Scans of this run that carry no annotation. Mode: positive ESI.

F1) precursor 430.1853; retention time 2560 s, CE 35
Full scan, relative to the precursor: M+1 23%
strong (>30%): 326.1660
weak (<5%): 412.2831

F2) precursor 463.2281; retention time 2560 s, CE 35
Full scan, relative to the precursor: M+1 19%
strong (>30%): 445.3006
medium (5-30%): 427.2714
weak (<5%): 317.1140 409.3882

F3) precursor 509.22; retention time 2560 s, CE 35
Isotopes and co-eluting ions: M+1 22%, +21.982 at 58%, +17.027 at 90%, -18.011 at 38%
strong (>30%): 311.2256 347.0949 472.7177 490.4988 491.2555
medium (5-30%): 308.9012 329.1235 345.7524 380.9008 448.4206

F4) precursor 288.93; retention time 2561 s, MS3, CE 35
strong (>30%): 207.1093 260.8514 271.0261
medium (5-30%): 135.0919 168.9215 253.2724

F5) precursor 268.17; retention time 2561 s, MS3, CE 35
strong (>30%): 212.0887 214.0659
medium (5-30%): 252.0862
weak (<5%): 165.7895 167.6540

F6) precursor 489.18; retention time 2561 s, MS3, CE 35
strong (>30%): 327.2707 328.0814 345.1447 441.1325 471.2753 472.3270
medium (5-30%): 290.9370 427.3792 453.3745 454.2440

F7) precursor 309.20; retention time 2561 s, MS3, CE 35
strong (>30%): 215.1952 291.2647
medium (5-30%): 117.2417 119.1496 136.9175 149.1545 165.0305 187.2516 199.0451 261.0063

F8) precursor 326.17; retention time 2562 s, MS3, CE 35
strong (>30%): 282.1757 308.1929
medium (5-30%): 280.1170

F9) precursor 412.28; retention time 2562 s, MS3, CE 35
strong (>30%): 308.2551 338.4576 352.2757 366.3937 394.2979
medium (5-30%): 280.3255 324.3036 369.5514 370.2644 395.1573

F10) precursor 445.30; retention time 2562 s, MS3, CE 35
strong (>30%): 379.2109 409.2549 427.2447
weak (<5%): 209.9712 218.0279 301.2987

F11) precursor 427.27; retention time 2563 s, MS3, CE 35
strong (>30%): 379.3372 409.3684
medium (5-30%): 210.1835 383.2858
weak (<5%): 274.3813 282.4684 353.3223 361.4557

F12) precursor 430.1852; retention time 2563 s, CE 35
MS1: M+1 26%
strong (>30%): 326.1503
weak (<5%): 412.2946

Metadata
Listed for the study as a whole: food metagenome, blank sample
Instrument: LTQ-FT (Thermo Fisher Scientific)
This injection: organism: food metagenome; food: Honey
Title: Untargeted metabolome analysis of foods using LC-MS (1)
